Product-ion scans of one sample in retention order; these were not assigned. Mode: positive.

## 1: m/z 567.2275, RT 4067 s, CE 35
447.3347[7]
505.3561[4]
523.3634[100]
524.3915[31]

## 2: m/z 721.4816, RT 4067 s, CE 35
327.3164[11]
345.2852[26]
346.3834[5]
359.3336[11]
377.3537[100]
378.3804[18]

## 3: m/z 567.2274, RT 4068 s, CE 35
447.4088[8]
505.3874[5]
522.5728[19]
523.3707[100]

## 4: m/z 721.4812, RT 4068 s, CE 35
327.2585[11]
345.3032[24]
359.2933[13]
377.2915[100]

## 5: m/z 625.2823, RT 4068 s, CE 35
477.3702[100]

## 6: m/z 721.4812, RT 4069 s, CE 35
327.3062[10]
345.3148[26]
346.3108[6]
359.3996[12]
377.3710[100]
378.3523[21]

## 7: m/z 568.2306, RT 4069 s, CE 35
447.3418[7]
523.3411[100]
524.3815[29]

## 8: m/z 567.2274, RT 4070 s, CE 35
447.3750[8]
505.4436[5]
522.6017[18]
523.3786[100]

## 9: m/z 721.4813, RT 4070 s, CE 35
327.2441[12]
345.3241[27]
359.3317[12]
377.3801[100]

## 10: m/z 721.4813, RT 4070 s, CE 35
327.3071[10]
345.2961[26]
346.4129[6]
359.3372[10]
377.3564[100]
378.3558[21]

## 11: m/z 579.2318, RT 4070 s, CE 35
363.2313[5]
403.2855[10]
404.2806[6]
405.2683[4]
413.3035[10]
430.4749[4]
431.3143[23]
433.1934[6]
448.6729[5]
449.3093[25]
469.3270[4]
479.4417[6]
497.2954[16]
499.4241[4]
507.3292[4]
515.3510[25]
524.8735[4]
525.4765[15]
533.2242[19]
543.3343[52]
560.5970[23]
561.3618[100]

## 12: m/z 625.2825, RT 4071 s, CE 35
477.3878[100]

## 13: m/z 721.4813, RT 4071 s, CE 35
327.2216[11]
345.3375[30]
359.3118[12]
376.4554[8]
377.3599[100]

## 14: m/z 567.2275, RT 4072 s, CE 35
447.2804[7]
505.4283[5]
522.3524[11]
523.3658[100]

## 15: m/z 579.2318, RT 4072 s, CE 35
363.1765[7]
403.3027[8]
404.3272[7]
405.3043[4]
413.3372[9]
430.5242[5]
431.2930[23]
433.3149[6]
449.2683[26]
469.3101[5]
479.2598[7]
497.3231[16]
499.3430[6]
507.4587[5]
515.3724[26]
525.2564[22]
533.3071[16]
542.4982[5]
543.3350[54]
560.4942[17]
561.3683[100]

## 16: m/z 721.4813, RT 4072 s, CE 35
327.3172[11]
345.3280[25]
346.3049[5]
359.3157[11]
377.3336[100]
378.3774[20]

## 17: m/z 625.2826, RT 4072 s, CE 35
477.3810[100]

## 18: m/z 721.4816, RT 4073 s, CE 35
327.2673[10]
345.2456[25]
359.3501[11]
377.2896[100]

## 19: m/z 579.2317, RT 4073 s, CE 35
363.2304[5]
403.3396[7]
404.3330[5]
405.3564[5]
413.4011[8]
431.2940[21]
449.3788[26]
469.5064[4]
479.2540[7]
497.3516[15]
507.3589[4]
515.3813[27]
525.3803[14]
533.3680[15]
543.3003[54]
551.4708[4]
560.3425[11]
561.3399[100]

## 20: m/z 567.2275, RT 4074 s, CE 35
447.2645[9]
505.4747[5]
522.5930[16]
523.3929[100]

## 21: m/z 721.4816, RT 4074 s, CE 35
327.3498[10]
345.3038[25]
346.4297[5]
359.3516[11]
377.3915[100]
378.3349[19]

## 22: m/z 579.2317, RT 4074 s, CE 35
363.2436[4]
404.3704[4]
405.3632[4]
413.3170[7]
431.2577[18]
432.3737[5]
443.1935[4]
449.2626[23]
450.3620[6]
497.3719[14]
515.3416[22]
516.3235[7]
525.3150[13]
526.3491[5]
533.3475[15]
543.3455[43]
544.3967[13]
561.3287[100]
562.3045[27]

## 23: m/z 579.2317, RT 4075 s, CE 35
363.2133[4]
403.3115[7]
404.3788[5]
405.4368[4]
413.2930[11]
431.2347[23]
449.2112[34]
479.4521[4]
497.3224[14]
499.3212[4]
507.2828[6]
515.3262[26]
525.4632[14]
533.4574[15]
542.4473[7]
543.3625[54]
551.3784[4]
560.5899[17]
561.3799[100]

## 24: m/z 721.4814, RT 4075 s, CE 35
327.2311[11]
345.3572[30]
359.3867[13]
377.3574[100]

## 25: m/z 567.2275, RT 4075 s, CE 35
447.3002[8]
505.2779[6]
522.6169[17]
523.3762[100]

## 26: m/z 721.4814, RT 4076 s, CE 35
327.3082[10]
345.3411[26]
359.3040[11]
377.3637[100]
378.3491[16]

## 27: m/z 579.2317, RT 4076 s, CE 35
363.1691[4]
404.3187[5]
405.4605[4]
413.2821[7]
431.2975[19]
432.3040[5]
449.2370[25]
450.3229[5]
479.3145[5]
497.2820[11]
498.3218[4]
515.3068[23]
516.3375[6]
525.3278[17]
526.4117[5]
533.3493[16]
543.3070[45]
544.3465[14]
561.3322[100]
562.4593[29]

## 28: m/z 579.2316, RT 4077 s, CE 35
363.2821[4]
403.2907[10]
404.4443[5]
413.2797[10]
431.2892[21]
448.6878[4]
449.4039[25]
469.3398[5]
479.3511[7]
497.3235[17]
507.3501[5]
515.2852[29]
525.4684[18]
533.3622[14]
543.2753[58]
560.6682[21]
561.3636[100]

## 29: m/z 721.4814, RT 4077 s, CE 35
327.2765[11]
345.2552[31]
359.3453[12]
377.3648[100]

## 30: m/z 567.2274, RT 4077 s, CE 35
447.4008[8]
491.3735[4]
505.3596[6]
522.6060[17]
523.3953[100]

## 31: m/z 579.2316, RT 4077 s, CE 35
363.2122[6]
403.2855[5]
404.3598[5]
413.3221[5]
431.2948[21]
432.3259[5]
449.2695[28]
450.3235[5]
479.3325[4]
497.2432[11]
507.3174[4]
515.3170[22]
516.3050[6]
525.3275[13]
526.3693[4]
533.2895[14]
534.3232[5]
543.3244[44]
544.2684[13]
561.2956[100]
562.4013[29]

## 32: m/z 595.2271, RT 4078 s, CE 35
295.2009[14]
329.2512[5]
347.0174[5]
403.3050[6]
407.2493[9]
411.2763[5]
419.2674[8]
425.2818[8]
429.2525[12]
446.6578[12]
447.3131[33]
449.3115[15]
465.3691[11]
467.1999[15]
483.3209[34]
513.2375[12]
515.3163[5]
530.8671[7]
531.5065[16]
533.3428[7]
541.3059[12]
549.3791[20]
551.4101[6]
559.3365[38]
563.4656[37]
567.3853[16]
576.4293[22]
577.4150[100]

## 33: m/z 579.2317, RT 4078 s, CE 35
363.2474[4]
403.3723[7]
404.3524[5]
405.4304[4]
413.4095[7]
431.2217[22]
449.2310[24]
469.4046[4]
479.3030[4]
497.3226[13]
507.3497[4]
515.3138[21]
525.3705[15]
533.3633[13]
542.4266[4]
543.4598[41]
560.3543[10]
561.3508[100]

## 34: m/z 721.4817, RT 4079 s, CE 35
327.2853[12]
345.3247[29]
359.3319[13]
376.6558[14]
377.3699[100]

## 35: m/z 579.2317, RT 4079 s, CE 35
363.2357[5]
404.3187[6]
405.3280[5]
413.2696[7]
431.2991[22]
432.2797[6]
449.2686[24]
450.3497[5]
497.3121[13]
498.3292[4]
507.3657[4]
515.2681[21]
516.3383[7]
525.3354[14]
526.3145[5]
533.3364[14]
543.3243[46]
544.3939[15]
561.3356[100]
562.3629[24]

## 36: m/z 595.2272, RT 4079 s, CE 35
271.0657[5]
295.2433[11]
369.3029[5]
379.2802[8]
407.2245[7]
417.3690[5]
419.1840[6]
425.1707[9]
429.3310[16]
431.3806[5]
447.2878[35]
449.3394[11]
465.2901[11]
467.2973[12]
483.2026[32]
513.3452[13]
515.4367[6]
531.2693[30]
533.3873[5]
541.4021[13]
549.3325[18]
550.2673[5]
551.4202[8]
559.3581[31]
563.5983[25]
567.3904[19]
576.4389[22]
577.3541[100]

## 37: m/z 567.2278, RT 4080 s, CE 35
447.3447[8]
491.3255[5]
505.3691[5]
522.3181[11]
523.3801[100]

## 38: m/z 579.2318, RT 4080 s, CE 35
363.2399[5]
403.3069[8]
404.3431[6]
405.3884[5]
413.3633[9]
430.5034[4]
431.3207[25]
433.2390[4]
449.2676[34]
469.2563[7]
479.2383[6]
497.4460[13]
507.4277[6]
515.3758[31]
525.2725[18]
533.4473[16]
543.2769[60]
560.6229[24]
561.3556[100]

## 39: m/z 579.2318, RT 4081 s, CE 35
363.1662[6]
413.2645[6]
431.1437[18]
432.4072[5]
449.2894[25]
450.2179[6]
497.2949[12]
515.3080[17]
516.3199[5]
525.3320[16]
526.4261[5]
533.3077[15]
543.3071[47]
544.2762[13]
561.3039[100]
562.3259[26]

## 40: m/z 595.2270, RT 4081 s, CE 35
271.1541[5]
295.0509[14]
329.2236[6]
407.2605[10]
419.2598[6]
425.3385[11]
429.2623[17]
431.2702[6]
447.3685[39]
449.2605[13]
465.3141[11]
467.2082[11]
483.3171[32]
485.3661[4]
495.3981[6]
513.4275[10]
531.2460[25]
533.4443[8]
541.3810[14]
548.5809[5]
549.3525[19]
551.3248[5]
558.5226[7]
559.3437[35]
563.6047[17]
567.4675[15]
576.3127[18]
577.3538[100]

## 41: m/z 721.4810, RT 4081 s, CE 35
327.2971[10]
345.3693[25]
359.4257[13]
377.3622[100]

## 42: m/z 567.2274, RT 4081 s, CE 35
447.4055[9]
491.3646[5]
505.4119[5]
522.6509[18]
523.3719[100]
549.3380[5]

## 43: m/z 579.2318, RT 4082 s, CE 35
363.1939[5]
403.2990[7]
404.3253[6]
405.4075[7]
413.2989[10]
431.3702[23]
433.3389[4]
449.2414[28]
479.3054[6]
497.2977[16]
499.4637[5]
507.4179[4]
515.3377[29]
525.4023[16]
533.3307[17]
543.2645[51]
560.4824[17]
561.3228[100]

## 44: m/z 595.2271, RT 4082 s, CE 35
271.1641[5]
295.1029[10]
301.2282[5]
329.1443[5]
379.2874[5]
407.3651[9]
425.2842[10]
429.2492[20]
431.3536[7]
446.1940[5]
447.3128[39]
449.2880[15]
465.3236[14]
467.3357[9]
483.3706[31]
495.3842[6]
513.3021[14]
530.7577[6]
531.4029[22]
533.4340[8]
541.2443[10]
549.3560[19]
551.5129[6]
559.2438[40]
563.5845[15]
567.3740[20]
576.5063[21]
577.4081[100]

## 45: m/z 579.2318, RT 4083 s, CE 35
404.3136[6]
413.2065[8]
431.2972[17]
432.3087[5]
433.2747[4]
449.2758[23]
450.3081[5]
497.2929[12]
498.3691[4]
515.3295[23]
516.3812[7]
525.2903[11]
526.3804[4]
533.3143[11]
543.3460[42]
544.3423[13]
561.3458[100]
562.4780[24]

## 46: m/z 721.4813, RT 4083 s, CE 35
327.4022[9]
345.3594[22]
359.2967[11]
377.2794[100]

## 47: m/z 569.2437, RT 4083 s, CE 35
178.9152[7]
181.0631[8]
217.0862[6]
235.1281[6]
273.2373[6]
275.2870[11]
277.2435[8]
291.1611[6]
308.9698[39]
317.2588[9]
326.2315[8]
327.1157[35]
403.2237[23]
405.2527[15]
421.2766[40]
439.2763[36]
448.4141[9]
475.4248[13]
492.4100[7]
493.3855[13]
494.4024[10]
523.6180[19]
524.3878[93]
525.4374[48]
533.3514[10]
550.5094[27]
551.4188[100]
559.5370[17]

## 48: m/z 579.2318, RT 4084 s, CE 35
363.2366[5]
403.3350[7]
404.3621[4]
413.3906[10]
431.2974[21]
433.1324[5]
449.2834[25]
469.2977[5]
479.3303[6]
497.2473[17]
507.2616[6]
515.3377[28]
525.4008[18]
533.3362[13]
543.2578[50]
560.4973[18]
561.3303[100]

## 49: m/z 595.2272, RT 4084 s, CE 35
271.1730[5]
295.0515[13]
329.2630[6]
407.2718[10]
419.1367[5]
425.0146[13]
429.1840[19]
431.2479[7]
446.4396[5]
447.2247[35]
449.3107[16]
465.2636[13]
467.3999[14]
483.2889[32]
485.4294[5]
513.3600[14]
531.3823[27]
533.4603[5]
541.4177[9]
549.3215[22]
550.4075[5]
551.4971[7]
558.5583[6]
559.3398[35]
563.5447[11]
567.3542[17]
576.4786[25]
577.3430[100]

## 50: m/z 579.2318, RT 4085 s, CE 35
363.2289[4]
413.1801[7]
431.3192[17]
432.2863[5]
449.2809[25]
450.2996[5]
479.2422[4]
497.3264[11]
507.2618[5]
515.2743[20]
516.2186[5]
525.3059[14]
526.3918[6]
533.3181[12]
543.2985[42]
544.3447[12]
561.2900[100]
562.3478[29]

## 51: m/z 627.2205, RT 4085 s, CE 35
439.1599[11]
443.2485[32]
451.2314[10]
453.7044[4]
459.4760[5]
460.9943[37]
477.3172[18]
478.3418[100]
479.3610[35]
481.2316[9]
487.9924[8]
488.8278[17]
491.1926[6]
495.3174[5]
545.4608[9]
562.7880[7]
567.3634[6]
575.3412[5]
580.9277[10]
591.5172[14]
593.3364[43]
594.4687[11]
595.5506[25]
599.4816[9]
608.5077[20]
609.4636[39]
617.2753[5]
618.4290[5]

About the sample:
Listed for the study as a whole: Petroselinum crispum, blank sample
Instrument: LTQ-FT (Thermo Fisher Scientific)
This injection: organism: Petroselinum crispum; treatment: cultivation shelf grown, 15N labeled; tissue: root; cultivar: Paramount
Study: LC-MS analysis of parsley
